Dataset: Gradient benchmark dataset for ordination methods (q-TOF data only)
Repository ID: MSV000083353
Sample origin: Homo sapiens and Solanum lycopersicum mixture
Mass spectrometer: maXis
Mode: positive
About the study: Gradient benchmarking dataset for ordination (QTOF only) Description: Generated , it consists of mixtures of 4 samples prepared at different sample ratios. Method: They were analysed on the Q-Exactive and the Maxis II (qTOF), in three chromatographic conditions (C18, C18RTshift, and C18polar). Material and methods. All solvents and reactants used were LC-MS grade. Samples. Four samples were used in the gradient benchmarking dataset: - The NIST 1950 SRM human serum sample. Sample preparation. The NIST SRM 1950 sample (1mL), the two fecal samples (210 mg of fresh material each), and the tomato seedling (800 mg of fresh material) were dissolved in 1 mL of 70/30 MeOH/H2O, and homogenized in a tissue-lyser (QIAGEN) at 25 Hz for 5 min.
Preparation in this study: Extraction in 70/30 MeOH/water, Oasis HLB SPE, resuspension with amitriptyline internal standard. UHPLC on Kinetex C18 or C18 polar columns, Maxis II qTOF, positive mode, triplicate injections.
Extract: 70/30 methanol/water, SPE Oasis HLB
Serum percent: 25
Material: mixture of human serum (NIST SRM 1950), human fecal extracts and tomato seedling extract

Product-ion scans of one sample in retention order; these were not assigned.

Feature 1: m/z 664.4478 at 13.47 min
1. 383.1368 / 0.117
2. 439.1294 / 0.059
3. 439.2024 / 0.335
4. 440.2115 / 0.112
5. 494.5170 / 0.073
6. 495.2660 / 1.000
7. 495.4900 / 0.053
8. 496.2687 / 0.325
9. 497.2740 / 0.090
10. 551.3320 / 0.344
11. 552.3383 / 0.163
12. 607.3913 / 0.169
13. 608.3959 / 0.129
14. 609.4039 / 0.041

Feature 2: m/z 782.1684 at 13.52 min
1. 184.0720 / 1.000
2. 185.0732 / 0.047
3. 299.0600 / 0.042
4. 300.0668 / 0.034
5. 301.0631 / 0.055
6. 302.0622 / 0.045
7. 355.0681 / 0.049
8. 356.0710 / 0.059
9. 357.0674 / 0.097
10. 358.0674 / 0.051
11. 359.0272 / 0.031
12. 360.0292 / 0.047
13. 361.0283 / 0.040
14. 373.0989 / 0.034

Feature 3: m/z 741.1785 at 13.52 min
1. 149.0440 / 0.222
2. 167.0542 / 0.513
3. 225.0414 / 0.251
4. 239.0933 / 0.302
5. 281.0499 / 0.163
6. 285.0094 / 0.116
7. 299.0613 / 1.000
8. 300.0640 / 0.282
9. 301.0588 / 0.115
10. 341.0177 / 0.119
11. 355.0705 / 0.115
12. 359.0279 / 0.506
13. 360.0269 / 0.144
14. 415.0372 / 0.192

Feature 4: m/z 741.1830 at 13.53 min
1. 149.0445 / 0.154
2. 167.0539 / 0.449
3. 225.0422 / 0.268
4. 239.0923 / 0.320
5. 281.0512 / 0.187
6. 285.0057 / 0.131
7. 299.0607 / 1.000
8. 300.0615 / 0.253
9. 301.0588 / 0.115
10. 344.9755 / 0.194
11. 355.0719 / 0.162
12. 359.0274 / 0.525
13. 360.0283 / 0.151
14. 415.0373 / 0.187

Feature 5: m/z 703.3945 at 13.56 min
1. 184.0747 / 0.115
2. 228.1473 / 0.118
3. 483.2301 / 0.130
4. 484.2308 / 0.080
5. 497.2750 / 0.180
6. 595.4568 / 0.088
7. 645.3694 / 0.213
8. 646.3672 / 0.101
9. 647.3356 / 0.084
10. 671.3844 / 1.000
11. 672.3860 / 0.424
12. 673.3917 / 0.148
13. 685.3925 / 0.116
14. 689.3954 / 0.121

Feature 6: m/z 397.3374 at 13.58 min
1. 97.0624 / 0.387
2. 98.0676 / 0.089
3. 105.0673 / 0.094
4. 107.0833 / 0.193
5. 109.0647 / 1.000
6. 110.0666 / 0.094
7. 123.0776 / 0.089
8. 145.0992 / 0.083
9. 147.1151 / 0.106
10. 149.1300 / 0.085
11. 157.1005 / 0.068
12. 159.1130 / 0.081
13. 185.1302 / 0.090
14. 379.3127 / 0.075

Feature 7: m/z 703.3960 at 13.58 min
1. 184.0735 / 0.124
2. 228.1507 / 0.203
3. 483.2275 / 0.135
4. 497.2803 / 0.169
5. 645.3682 / 0.316
6. 646.3752 / 0.092
7. 647.3627 / 0.093
8. 671.3821 / 1.000
9. 672.3907 / 0.389
10. 673.3870 / 0.116
11. 685.4002 / 0.080
12. 686.3929 / 0.081
13. 689.3818 / 0.134
14. 690.3827 / 0.099

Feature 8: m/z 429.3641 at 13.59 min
1. 135.0793 / 0.091
2. 149.0945 / 0.163
3. 163.1104 / 0.125
4. 165.0906 / 1.000
5. 166.0937 / 0.161
6. 173.1310 / 0.080
7. 175.1111 / 0.114
8. 177.0904 / 0.266
9. 179.1080 / 0.070
10. 191.1062 / 0.245
11. 205.1219 / 0.209
12. 206.1275 / 0.068
13. 215.1402 / 0.084
14. 219.1375 / 0.165

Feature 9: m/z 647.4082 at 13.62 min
1. 211.0912 / 0.170
2. 347.2364 / 0.203
3. 367.1039 / 0.265
4. 379.3057 / 0.180
5. 423.1710 / 0.742
6. 479.2296 / 1.000
7. 480.2347 / 0.676
8. 535.2499 / 0.127
9. 535.2963 / 0.718
10. 536.3014 / 0.288
11. 591.3627 / 0.778
12. 592.3688 / 0.285
13. 645.5301 / 0.147

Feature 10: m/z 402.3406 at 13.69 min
1. 109.0636 / 0.092
2. 121.0627 / 0.049
3. 136.0509 / 0.426
4. 137.0583 / 1.000
5. 138.0662 / 0.377
6. 139.0676 / 0.041
7. 149.0610 / 0.043
8. 150.0658 / 0.130
9. 162.0675 / 0.041
10. 163.0742 / 0.141
11. 164.0809 / 0.041
12. 177.0899 / 0.952
13. 178.0912 / 0.100
14. 191.1070 / 0.102

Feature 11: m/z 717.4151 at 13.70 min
1. 402.2863 / 0.130
2. 403.2936 / 0.073
3. 416.3009 / 0.086
4. 481.2383 / 0.070
5. 482.2559 / 0.085
6. 497.2852 / 0.138
7. 669.4016 / 0.749
8. 670.4083 / 0.530
9. 671.4100 / 0.106
10. 687.4103 / 0.155
11. 688.4171 / 0.081
12. 702.3972 / 1.000
13. 703.4139 / 0.183
14. 704.4005 / 0.093

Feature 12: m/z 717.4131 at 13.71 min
1. 228.1484 / 0.107
2. 402.2871 / 0.225
3. 416.3080 / 0.098
4. 481.2461 / 0.083
5. 497.2762 / 0.231
6. 498.2872 / 0.075
7. 669.4028 / 0.926
8. 670.4094 / 0.649
9. 671.4130 / 0.131
10. 687.4188 / 0.106
11. 688.4194 / 0.077
12. 702.4019 / 1.000
13. 703.4075 / 0.483
14. 704.4037 / 0.088

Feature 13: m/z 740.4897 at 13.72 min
1. 479.2320 / 0.222
2. 495.2621 / 0.068
3. 509.2386 / 0.205
4. 535.2954 / 0.512
5. 536.3036 / 0.189
6. 591.3632 / 0.611
7. 592.3654 / 0.329
8. 593.3593 / 0.105
9. 625.3680 / 0.113
10. 647.4253 / 1.000
11. 648.4165 / 0.360
12. 649.4327 / 0.071
13. 681.4249 / 0.115
14. 696.4586 / 0.115

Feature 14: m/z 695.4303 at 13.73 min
1. 423.1710 / 0.159
2. 479.2373 / 0.442
3. 480.2420 / 0.144
4. 509.2422 / 0.104
5. 527.2526 / 0.096
6. 535.2962 / 1.000
7. 536.3040 / 0.303
8. 565.3055 / 0.099
9. 583.3165 / 0.112
10. 591.3615 / 0.818
11. 592.3647 / 0.205
12. 593.3647 / 0.075
13. 647.4219 / 0.539
14. 648.4267 / 0.214

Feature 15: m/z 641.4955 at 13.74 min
1. 106.0478 / 0.153
2. 116.0349 / 0.074
3. 145.0597 / 0.588
4. 163.0705 / 0.124
5. 219.2121 / 0.099
6. 237.2210 / 1.000
7. 238.2226 / 0.152
8. 266.2488 / 0.428
9. 267.2478 / 0.109
10. 294.2411 / 0.421
11. 295.2457 / 0.096
12. 312.2530 / 0.228
13. 381.2729 / 0.186
14. 399.2834 / 0.144

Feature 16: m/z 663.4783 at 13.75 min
1. 334.2341 / 0.192
2. 383.1384 / 0.137
3. 421.2676 / 0.816
4. 422.2685 / 0.224
5. 439.2056 / 0.455
6. 440.2047 / 0.163
7. 495.2672 / 1.000
8. 496.2708 / 0.276
9. 551.3279 / 0.554
10. 552.3336 / 0.163
11. 576.4582 / 0.753
12. 577.4619 / 0.248
13. 607.3918 / 0.173
14. 645.4779 / 0.164

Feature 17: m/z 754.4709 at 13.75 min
1. 418.2258 / 0.133
2. 459.2597 / 0.123
3. 474.2887 / 0.137
4. 509.2431 / 0.137
5. 527.2574 / 0.346
6. 528.2601 / 0.270
7. 535.2979 / 0.146
8. 583.3176 / 1.000
9. 584.3148 / 0.275
10. 639.3782 / 0.728
11. 640.3862 / 0.474
12. 647.4221 / 0.175
13. 695.4443 / 0.542
14. 696.4451 / 0.299

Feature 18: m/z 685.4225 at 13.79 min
1. 97.1028 / 0.416
2. 109.1001 / 0.378
3. 121.0967 / 0.408
4. 133.0994 / 0.434
5. 149.1367 / 0.354
6. 161.1331 / 0.295
7. 237.2209 / 0.330
8. 267.1278 / 0.318
9. 413.2399 / 0.988
10. 514.2386 / 0.289
11. 572.4774 / 0.283
12. 573.4866 / 1.000
13. 574.4991 / 0.443
14. 655.4500 / 0.426

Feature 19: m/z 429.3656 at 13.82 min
1. 149.0941 / 0.114
2. 151.0734 / 0.134
3. 163.1098 / 0.122
4. 165.0541 / 0.129
5. 165.0894 / 1.000
6. 166.0934 / 0.091
7. 167.0669 / 0.246
8. 177.0899 / 0.153
9. 179.0682 / 0.094
10. 179.1040 / 0.094
11. 191.1042 / 0.271
12. 205.1216 / 0.124
13. 219.1388 / 0.076
14. 427.3029 / 0.086

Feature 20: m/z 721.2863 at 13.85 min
1. 337.2760 / 0.099
2. 439.2046 / 0.214
3. 495.2648 / 0.563
4. 496.2715 / 0.173
5. 551.3257 / 0.567
6. 552.3308 / 0.146
7. 553.3897 / 1.000
8. 554.3885 / 0.499
9. 555.3893 / 0.111
10. 597.4865 / 0.098
11. 607.3901 / 0.428
12. 663.4604 / 0.116
13. 670.4064 / 0.112
14. 703.4015 / 0.271

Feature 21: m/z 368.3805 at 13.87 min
1. 123.0699 / 0.124
2. 130.1517 / 0.438
3. 150.1380 / 0.141
4. 151.0762 / 0.130
5. 209.0742 / 0.152
6. 257.2669 / 0.122
7. 284.2930 / 0.176
8. 312.3231 / 1.000
9. 313.3246 / 0.232

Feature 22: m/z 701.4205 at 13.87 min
1. 109.1045 / 0.024
2. 134.9808 / 0.024
3. 207.0958 / 0.035
4. 228.1577 / 0.026
5. 237.1128 / 0.028
6. 297.2444 / 0.028
7. 573.4884 / 0.055
8. 585.4709 / 0.028
9. 671.3921 / 0.050
10. 699.5046 / 0.042
11. 701.4253 / 1.000

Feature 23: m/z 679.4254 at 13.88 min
1. 439.2046 / 0.109
2. 493.2524 / 0.530
3. 494.2610 / 0.234
4. 495.2643 / 0.275
5. 496.2668 / 0.111
6. 513.2327 / 0.109
7. 549.3117 / 0.903
8. 550.3188 / 0.378
9. 551.3189 / 0.274
10. 605.3776 / 1.000
11. 606.3786 / 0.336
12. 607.3920 / 0.149
13. 661.4473 / 0.516
14. 662.4396 / 0.267

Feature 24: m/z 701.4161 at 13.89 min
1. 97.0962 / 0.202
2. 133.0909 / 0.297
3. 135.1143 / 0.286
4. 184.0672 / 0.255
5. 185.1361 / 0.207
6. 197.0742 / 0.207
7. 237.1054 / 0.202
8. 329.1607 / 0.205
9. 496.2830 / 0.213
10. 573.4817 / 1.000
11. 574.4840 / 0.278
12. 613.5577 / 0.213
13. 671.3976 / 0.633
14. 699.4216 / 0.270

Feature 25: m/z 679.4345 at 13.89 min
1. 437.1864 / 0.149
2. 439.2018 / 0.126
3. 493.2487 / 0.609
4. 494.2528 / 0.165
5. 495.2629 / 0.189
6. 511.2600 / 0.066
7. 549.3132 / 1.000
8. 550.3140 / 0.434
9. 551.3245 / 0.211
10. 605.3737 / 0.845
11. 606.3785 / 0.367
12. 661.4387 / 0.593
13. 662.4389 / 0.220
14. 679.4394 / 0.102

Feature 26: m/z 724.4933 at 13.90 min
1. 493.2456 / 0.261
2. 495.2622 / 0.432
3. 549.3159 / 0.563
4. 550.3107 / 0.231
5. 551.3224 / 0.597
6. 552.3370 / 0.240
7. 605.3766 / 0.791
8. 606.3840 / 0.289
9. 607.3933 / 0.425
10. 661.4333 / 1.000
11. 663.4540 / 0.293
12. 679.4469 / 0.347
13. 685.4313 / 0.627
14. 686.4354 / 0.330

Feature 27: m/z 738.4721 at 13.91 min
1. 439.2031 / 0.188
2. 495.2659 / 0.314
3. 511.2607 / 0.630
4. 512.2693 / 0.205
5. 535.2935 / 0.126
6. 551.3237 / 0.155
7. 567.3204 / 0.788
8. 568.3296 / 0.253
9. 569.3181 / 0.106
10. 605.3721 / 0.089
11. 623.3853 / 1.000
12. 624.3908 / 0.316
13. 679.4501 / 0.654
14. 680.4514 / 0.268

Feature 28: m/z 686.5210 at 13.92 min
1. 119.0850 / 0.164
2. 149.1338 / 0.164
3. 159.1149 / 0.239
4. 169.0289 / 0.181
5. 245.1529 / 0.385
6. 309.2609 / 1.000
7. 310.2638 / 0.202
8. 319.2438 / 0.204
9. 337.2513 / 0.554
10. 355.2621 / 0.577
11. 356.2682 / 0.204
12. 430.2964 / 0.253
13. 573.4862 / 0.359
14. 574.4883 / 0.191

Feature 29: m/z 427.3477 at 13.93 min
1. 137.0963 / 0.119
2. 149.0924 / 0.095
3. 163.0753 / 0.064
4. 163.1100 / 0.170
5. 164.0813 / 0.073
6. 165.0905 / 1.000
7. 166.0910 / 0.094
8. 177.0859 / 0.103
9. 179.1016 / 0.063
10. 191.1065 / 0.220
11. 201.1295 / 0.079
12. 205.1234 / 0.148
13. 219.1361 / 0.093
14. 233.1587 / 0.058

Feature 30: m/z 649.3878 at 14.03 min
1. 175.1112 / 0.143
2. 331.1098 / 0.161
3. 363.1666 / 0.311
4. 369.0895 / 0.227
5. 387.1714 / 0.495
6. 425.1475 / 0.469
7. 426.1511 / 0.125
8. 481.2104 / 0.831
9. 482.2149 / 0.137
10. 537.2760 / 1.000
11. 538.2789 / 0.349
12. 593.3424 / 0.463
13. 594.3417 / 0.207
14. 647.4286 / 0.168

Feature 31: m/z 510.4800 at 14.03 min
1. 224.2376 / 0.248
2. 225.2369 / 0.031
3. 236.2362 / 1.000
4. 237.2432 / 0.282
5. 238.2462 / 0.073
6. 250.2521 / 0.030
7. 252.2718 / 0.103
8. 254.2458 / 0.243
9. 256.2657 / 0.053
10. 264.2129 / 0.031
11. 264.2672 / 0.610
12. 265.2706 / 0.118
13. 282.2818 / 0.130
14. 283.2771 / 0.068

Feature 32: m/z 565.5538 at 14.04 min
1. 179.1010 / 0.044
2. 281.2946 / 0.175
3. 282.2787 / 0.895
4. 283.2823 / 0.289
5. 284.2872 / 0.090
6. 299.3026 / 0.239
7. 300.3096 / 0.051
8. 309.3248 / 0.138
9. 310.3108 / 1.000
10. 311.3132 / 0.231
11. 327.3411 / 0.178
12. 353.1543 / 0.047

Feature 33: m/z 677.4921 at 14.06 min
1. 128.0315 / 0.153
2. 348.2461 / 0.206
3. 435.2809 / 0.850
4. 493.2506 / 0.183
5. 495.2671 / 0.265
6. 511.2629 / 0.398
7. 549.3087 / 0.425
8. 567.3250 / 0.283
9. 590.4750 / 1.000
10. 591.4640 / 0.161
11. 605.3786 / 0.361
12. 606.3881 / 0.193
13. 659.5090 / 0.300
14. 661.4448 / 0.214

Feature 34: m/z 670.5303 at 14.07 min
1. 121.0952 / 0.122
2. 149.1292 / 0.133
3. 158.0802 / 0.355
4. 163.1117 / 0.121
5. 181.0838 / 0.118
6. 201.1658 / 0.384
7. 215.1776 / 0.276
8. 251.2410 / 0.120
9. 321.2534 / 0.223
10. 339.2618 / 0.220
11. 340.2719 / 0.262
12. 414.3008 / 1.000
13. 415.3012 / 0.185
14. 668.5591 / 0.124

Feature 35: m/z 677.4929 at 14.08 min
1. 128.0301 / 0.163
2. 348.2503 / 0.164
3. 417.2681 / 0.123
4. 435.2825 / 1.000
5. 436.2876 / 0.261
6. 437.1839 / 0.106
7. 439.2020 / 0.088
8. 493.2492 / 0.079
9. 549.3120 / 0.256
10. 590.4764 / 0.784
11. 591.4748 / 0.369
12. 605.3820 / 0.163
13. 659.4991 / 0.311
14. 660.4986 / 0.091

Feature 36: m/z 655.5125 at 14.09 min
1. 106.0476 / 0.268
2. 145.0590 / 0.686
3. 163.0695 / 0.206
4. 233.2266 / 0.387
5. 251.2356 / 0.533
6. 252.2402 / 0.164
7. 280.2630 / 1.000
8. 281.2649 / 0.150
9. 308.2577 / 0.898
10. 309.2591 / 0.160
11. 326.2668 / 0.386
12. 330.2706 / 0.108
13. 395.2912 / 0.357
14. 413.3025 / 0.237

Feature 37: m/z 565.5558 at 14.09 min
1. 281.2943 / 0.147
2. 282.2787 / 1.000
3. 283.2826 / 0.204
4. 299.3052 / 0.151
5. 300.3064 / 0.041
6. 309.3260 / 0.133
7. 310.2464 / 0.023
8. 310.3094 / 0.937
9. 311.3115 / 0.199
10. 327.3350 / 0.165
11. 328.3402 / 0.044

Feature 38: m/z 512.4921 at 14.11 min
1. 236.2311 / 0.066
2. 240.2673 / 0.157
3. 242.2498 / 0.567
4. 243.2525 / 0.075
5. 252.2689 / 0.554
6. 253.2707 / 0.115
7. 270.2788 / 1.000
8. 271.2809 / 0.252
9. 283.2616 / 0.082
10. 288.2923 / 0.091
11. 289.2942 / 0.071
12. 476.4832 / 0.062
13. 494.4927 / 0.670
14. 495.4952 / 0.194

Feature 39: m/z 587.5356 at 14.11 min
1. 135.1110 / 0.107
2. 331.9602 / 0.122
3. 413.9735 / 0.119
4. 475.9940 / 0.287
5. 558.0178 / 1.000
6. 559.0153 / 0.259

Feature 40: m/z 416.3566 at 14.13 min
1. 95.0837 / 0.034
2. 119.0848 / 0.032
3. 122.0699 / 0.073
4. 123.0802 / 0.060
5. 149.0983 / 0.046
6. 150.0669 / 0.280
7. 151.0743 / 1.000
8. 152.0801 / 0.205
9. 153.0869 / 0.031
10. 164.0827 / 0.054
11. 177.0887 / 0.091
12. 191.1030 / 0.304
13. 192.1125 / 0.052
14. 205.1196 / 0.045

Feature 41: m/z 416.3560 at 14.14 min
1. 107.0468 / 0.023
2. 122.0698 / 0.034
3. 123.0790 / 0.043
4. 150.0660 / 0.226
5. 151.0743 / 1.000
6. 152.0791 / 0.134
7. 163.0737 / 0.027
8. 164.0811 / 0.022
9. 177.0903 / 0.060
10. 191.1060 / 0.276
11. 192.1079 / 0.033
12. 205.1226 / 0.035

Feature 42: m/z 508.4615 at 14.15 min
1. 107.0870 / 0.064
2. 163.1150 / 0.061
3. 224.2357 / 0.546
4. 225.2488 / 0.104
5. 236.2356 / 1.000
6. 237.2348 / 0.171
7. 238.2396 / 0.069
8. 240.2672 / 0.091
9. 242.2464 / 0.069
10. 251.1310 / 0.059
11. 252.2714 / 0.066
12. 254.2479 / 0.263
13. 263.1979 / 0.063
14. 494.4618 / 0.088

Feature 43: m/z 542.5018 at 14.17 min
1. 236.9877 / 0.117
2. 240.2695 / 0.120
3. 250.9929 / 0.115
4. 252.2693 / 0.520
5. 256.2656 / 0.119
6. 264.9836 / 0.127
7. 270.2783 / 1.000
8. 271.2834 / 0.234
9. 272.2563 / 0.134
10. 283.2618 / 0.123
11. 284.2963 / 0.197
12. 524.5051 / 0.720
13. 525.5154 / 0.291
14. 540.5349 / 0.204

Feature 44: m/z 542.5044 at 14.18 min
1. 240.2672 / 0.136
2. 252.2694 / 0.771
3. 253.2722 / 0.151
4. 256.2630 / 0.104
5. 270.2784 / 1.000
6. 271.2788 / 0.241
7. 272.2577 / 0.278
8. 284.2967 / 0.113
9. 311.2929 / 0.140
10. 506.4910 / 0.130
11. 524.5040 / 0.868
12. 525.5040 / 0.298
13. 526.5115 / 0.083
14. 540.5309 / 0.085

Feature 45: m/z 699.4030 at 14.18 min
1. 95.0873 / 0.669
2. 107.0844 / 0.591
3. 147.1174 / 0.669
4. 149.1281 / 0.526
5. 197.0818 / 0.526
6. 283.2079 / 0.630
7. 341.2690 / 0.500
8. 414.2994 / 1.000
9. 573.4850 / 1.000
10. 669.4835 / 0.591

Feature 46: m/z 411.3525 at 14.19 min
1. 97.0629 / 0.448
2. 109.0628 / 1.000
3. 109.1030 / 0.185
4. 110.0625 / 0.140
5. 121.0996 / 0.209
6. 123.0810 / 0.151
7. 123.1197 / 0.133
8. 147.1176 / 0.216
9. 159.1145 / 0.113
10. 161.1031 / 0.106
11. 175.1485 / 0.119
12. 187.1444 / 0.140
13. 197.1306 / 0.117
14. 313.2487 / 0.136

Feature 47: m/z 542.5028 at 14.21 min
1. 240.2677 / 0.150
2. 252.2679 / 0.836
3. 253.2729 / 0.175
4. 254.2492 / 0.055
5. 256.2635 / 0.036
6. 270.2786 / 1.000
7. 271.2798 / 0.243
8. 272.2573 / 0.159
9. 288.2865 / 0.043
10. 476.4829 / 0.047
11. 506.4964 / 0.122
12. 507.4970 / 0.060
13. 524.5015 / 0.703
14. 525.5070 / 0.277

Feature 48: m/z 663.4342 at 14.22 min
1. 111.0786 / 0.027
2. 363.1684 / 0.048
3. 383.1377 / 0.137
4. 384.1440 / 0.032
5. 439.2036 / 0.423
6. 440.2065 / 0.103
7. 495.2662 / 1.000
8. 496.2663 / 0.306
9. 497.2712 / 0.042
10. 551.3284 / 0.454
11. 552.3342 / 0.139
12. 553.3453 / 0.046
13. 607.3950 / 0.165
14. 608.3948 / 0.083

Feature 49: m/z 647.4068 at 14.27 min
1. 165.0892 / 0.071
2. 423.1788 / 0.078
3. 426.1531 / 0.122
4. 479.2324 / 0.422
5. 480.2486 / 0.070
6. 481.2104 / 0.129
7. 535.2431 / 0.071
8. 535.2957 / 1.000
9. 536.2977 / 0.303
10. 537.2704 / 0.109
11. 591.2946 / 0.107
12. 591.3594 / 0.882
13. 592.3645 / 0.403
14. 593.3472 / 0.091

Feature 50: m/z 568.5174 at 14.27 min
1. 252.2687 / 0.289
2. 264.2682 / 0.858
3. 265.2687 / 0.233
4. 281.2932 / 0.096
5. 282.2363 / 0.080
6. 282.2801 / 1.000
7. 283.2788 / 0.305
8. 284.2928 / 0.099
9. 299.3036 / 0.186
10. 310.3147 / 0.806
11. 311.2792 / 0.077
12. 311.3105 / 0.326
13. 312.3261 / 0.095
14. 327.3361 / 0.123

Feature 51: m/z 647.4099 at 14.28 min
1. 367.1066 / 0.034
2. 423.1710 / 0.124
3. 424.1697 / 0.045
4. 479.1401 / 0.026
5. 479.2331 / 0.425
6. 480.2386 / 0.135
7. 481.2428 / 0.026
8. 535.2973 / 1.000
9. 536.3015 / 0.312
10. 537.2737 / 0.039
11. 537.3072 / 0.083
12. 591.3592 / 0.766
13. 592.3658 / 0.295
14. 593.3639 / 0.052

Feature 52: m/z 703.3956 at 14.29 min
1. 277.0559 / 0.053
2. 481.2515 / 0.051
3. 483.2223 / 0.089
4. 484.2262 / 0.058
5. 631.3176 / 0.055
6. 645.3726 / 0.117
7. 646.3726 / 0.071
8. 647.3506 / 0.070
9. 671.3811 / 1.000
10. 672.3857 / 0.453
11. 673.3835 / 0.106
12. 685.3966 / 0.164
13. 686.4077 / 0.087
14. 701.4260 / 0.190

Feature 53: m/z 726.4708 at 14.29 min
1. 495.2623 / 0.073
2. 496.2714 / 0.141
3. 535.2958 / 0.211
4. 552.3359 / 0.116
5. 591.3620 / 0.337
6. 597.4879 / 0.139
7. 598.4922 / 0.092
8. 599.4977 / 0.083
9. 605.3753 / 0.088
10. 647.4227 / 1.000
11. 648.4261 / 0.397
12. 649.4264 / 0.102
13. 685.4323 / 0.404
14. 686.4363 / 0.266

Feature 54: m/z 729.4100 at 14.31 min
1. 151.1492 / 0.167
2. 179.0657 / 0.113
3. 535.2841 / 0.225
4. 536.2975 / 0.181
5. 591.3555 / 0.485
6. 592.3677 / 0.216
7. 647.4178 / 0.808
8. 648.4252 / 1.000
9. 649.4186 / 0.366
10. 683.4152 / 0.500
11. 684.4248 / 0.140
12. 685.4330 / 0.675
13. 686.4421 / 0.437
14. 687.4454 / 0.125

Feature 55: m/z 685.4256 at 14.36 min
1. 95.0799 / 0.039
2. 193.0854 / 0.084
3. 262.2236 / 0.085
4. 365.1582 / 0.043
5. 405.2043 / 0.042
6. 571.4737 / 0.073
7. 573.4836 / 0.115
8. 574.4900 / 0.083
9. 575.4990 / 0.093
10. 669.5002 / 0.345
11. 670.4996 / 0.122
12. 683.4114 / 0.040
13. 683.5469 / 0.048
14. 685.4326 / 1.000

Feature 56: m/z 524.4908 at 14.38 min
1. 207.1274 / 0.029
2. 233.1172 / 0.027
3. 252.2660 / 0.122
4. 264.2684 / 1.000
5. 265.2728 / 0.201
6. 282.2766 / 0.182
7. 337.1390 / 0.027
8. 394.2286 / 0.033

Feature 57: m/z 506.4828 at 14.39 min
1. 100.0505 / 0.057
2. 141.0726 / 0.054
3. 223.0351 / 0.054
4. 252.2667 / 0.106
5. 264.2667 / 1.000
6. 265.2716 / 0.264
7. 282.2823 / 0.116
8. 283.2892 / 0.065
9. 354.0786 / 0.053
10. 403.2060 / 0.057

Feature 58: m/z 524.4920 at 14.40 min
1. 242.2481 / 0.026
2. 252.2687 / 0.104
3. 253.2708 / 0.039
4. 264.2679 / 1.000
5. 265.2704 / 0.181
6. 266.2680 / 0.027
7. 282.2787 / 0.133
8. 283.2784 / 0.022

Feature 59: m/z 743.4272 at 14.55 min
1. 123.0457 / 0.131
2. 137.0545 / 0.146
3. 148.9965 / 1.000
4. 177.0839 / 0.181
5. 183.0369 / 0.134
6. 467.2574 / 0.138
7. 475.2895 / 0.153
8. 597.4929 / 0.174
9. 619.4614 / 0.490
10. 637.4850 / 0.172
11. 671.3876 / 0.150
12. 702.4025 / 0.361
13. 703.4090 / 0.168
14. 741.4600 / 0.419

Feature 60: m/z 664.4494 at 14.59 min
1. 138.0562 / 0.026
2. 383.1344 / 0.113
3. 405.3484 / 0.037
4. 439.2026 / 0.408
5. 440.2079 / 0.122
6. 495.2653 / 1.000
7. 496.2700 / 0.382
8. 497.2648 / 0.090
9. 551.2505 / 0.027
10. 551.3263 / 0.565
11. 552.3330 / 0.286
12. 553.3345 / 0.056
13. 607.3928 / 0.250
14. 608.3975 / 0.076

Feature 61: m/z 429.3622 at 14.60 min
1. 123.0791 / 0.042
2. 136.0880 / 0.069
3. 149.0960 / 0.090
4. 163.1123 / 0.134
5. 164.0819 / 0.097
6. 165.0903 / 1.000
7. 166.0943 / 0.117
8. 177.0902 / 0.100
9. 187.1081 / 0.045
10. 191.1050 / 0.186
11. 201.1284 / 0.042
12. 205.1216 / 0.185
13. 206.1265 / 0.048
14. 219.1348 / 0.092

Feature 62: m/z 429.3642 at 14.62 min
1. 136.0867 / 0.037
2. 137.0939 / 0.069
3. 149.0943 / 0.093
4. 163.1110 / 0.122
5. 164.0821 / 0.174
6. 165.0899 / 1.000
7. 166.0928 / 0.106
8. 175.1109 / 0.044
9. 177.0898 / 0.136
10. 191.1057 / 0.142
11. 201.1270 / 0.040
12. 205.1215 / 0.161
13. 219.1374 / 0.055
14. 233.1531 / 0.035

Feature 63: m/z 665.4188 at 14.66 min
1. 138.0544 / 0.167
2. 189.1651 / 0.083
3. 213.1641 / 0.085
4. 295.2408 / 0.099
5. 405.3502 / 0.164
6. 439.2051 / 0.446
7. 440.2082 / 0.109
8. 495.2656 / 1.000
9. 496.2688 / 0.322
10. 527.3790 / 0.098
11. 551.3300 / 0.367
12. 552.3311 / 0.182
13. 607.3922 / 0.230
14. 608.3954 / 0.141

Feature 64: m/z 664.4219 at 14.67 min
1. 120.0441 / 0.312
2. 138.0529 / 0.272
3. 187.1480 / 0.162
4. 189.1646 / 0.222
5. 203.1777 / 0.291
6. 213.1646 / 0.293
7. 405.3494 / 0.393
8. 439.2017 / 0.455
9. 495.2643 / 1.000
10. 496.2659 / 0.448
11. 528.3997 / 0.162
12. 551.3254 / 0.433
13. 552.3373 / 0.243
14. 607.3853 / 0.240

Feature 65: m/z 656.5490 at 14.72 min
1. 135.1156 / 0.104
2. 185.1394 / 0.085
3. 207.1366 / 0.176
4. 223.0991 / 0.111
5. 264.2636 / 0.175
6. 282.2798 / 1.000
7. 592.5444 / 0.080
8. 608.5507 / 0.093
9. 626.5494 / 0.098
10. 638.5500 / 0.090
11. 639.5330 / 0.090

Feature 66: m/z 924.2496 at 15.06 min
1. 223.0682 / 0.202
2. 225.0418 / 0.100
3. 281.0520 / 0.108
4. 285.0055 / 0.216
5. 299.0615 / 0.421
6. 301.0640 / 0.106
7. 355.0690 / 1.000
8. 356.0724 / 0.324
9. 359.0249 / 0.352
10. 360.0266 / 0.161
11. 371.0985 / 0.183
12. 372.1052 / 0.104
13. 429.0872 / 0.182
14. 430.0909 / 0.100

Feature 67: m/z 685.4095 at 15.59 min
1. 237.1055 / 0.905
2. 620.4326 / 1.000
3. 629.3791 / 0.827

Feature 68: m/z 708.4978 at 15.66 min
1. 383.1414 / 0.046
2. 439.2005 / 0.225
3. 495.2652 / 1.000
4. 496.2672 / 0.363
5. 497.2750 / 0.065
6. 551.3290 / 0.976
7. 552.3310 / 0.394
8. 553.3365 / 0.089
9. 595.4621 / 0.051
10. 607.3929 / 0.686
11. 608.3914 / 0.352
12. 609.3964 / 0.081
13. 663.4541 / 0.526
14. 664.4560 / 0.245

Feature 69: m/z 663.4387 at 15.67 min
1. 307.1158 / 0.057
2. 327.0847 / 0.031
3. 439.2003 / 0.400
4. 440.2092 / 0.086
5. 495.2155 / 0.072
6. 495.2664 / 1.000
7. 496.2663 / 0.267
8. 497.2747 / 0.063
9. 551.2150 / 0.037
10. 551.3260 / 0.719
11. 552.3300 / 0.188
12. 607.3970 / 0.296
13. 608.3951 / 0.164
14. 609.3839 / 0.053

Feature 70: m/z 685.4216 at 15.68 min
1. 685.4340 / 1.000

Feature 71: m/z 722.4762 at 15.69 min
1. 439.2048 / 0.061
2. 440.2108 / 0.044
3. 495.2622 / 0.288
4. 496.2668 / 0.136
5. 551.3260 / 0.267
6. 552.3360 / 0.141
7. 553.3288 / 0.050
8. 607.3867 / 0.190
9. 608.3911 / 0.062
10. 609.4144 / 0.031
11. 663.4499 / 0.035
12. 664.4612 / 0.043
13. 685.4329 / 1.000
14. 686.4184 / 0.029

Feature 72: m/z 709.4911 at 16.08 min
1. 383.1463 / 0.059
2. 439.2078 / 0.193
3. 440.2069 / 0.058
4. 495.2653 / 1.000
5. 496.2645 / 0.274
6. 551.3248 / 0.844
7. 552.3295 / 0.354
8. 553.3364 / 0.152
9. 573.4879 / 0.045
10. 607.3904 / 0.523
11. 608.3989 / 0.313
12. 609.4009 / 0.064
13. 663.4523 / 0.412
14. 664.4577 / 0.177

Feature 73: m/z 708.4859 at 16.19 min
1. 134.9801 / 0.060
2. 439.1988 / 0.229
3. 440.2054 / 0.058
4. 495.2630 / 0.845
5. 496.2671 / 0.446
6. 497.2614 / 0.091
7. 551.3281 / 1.000
8. 552.3290 / 0.373
9. 553.3237 / 0.072
10. 607.3911 / 0.931
11. 608.3904 / 0.354
12. 609.4175 / 0.077
13. 663.4530 / 0.524
14. 664.4563 / 0.299
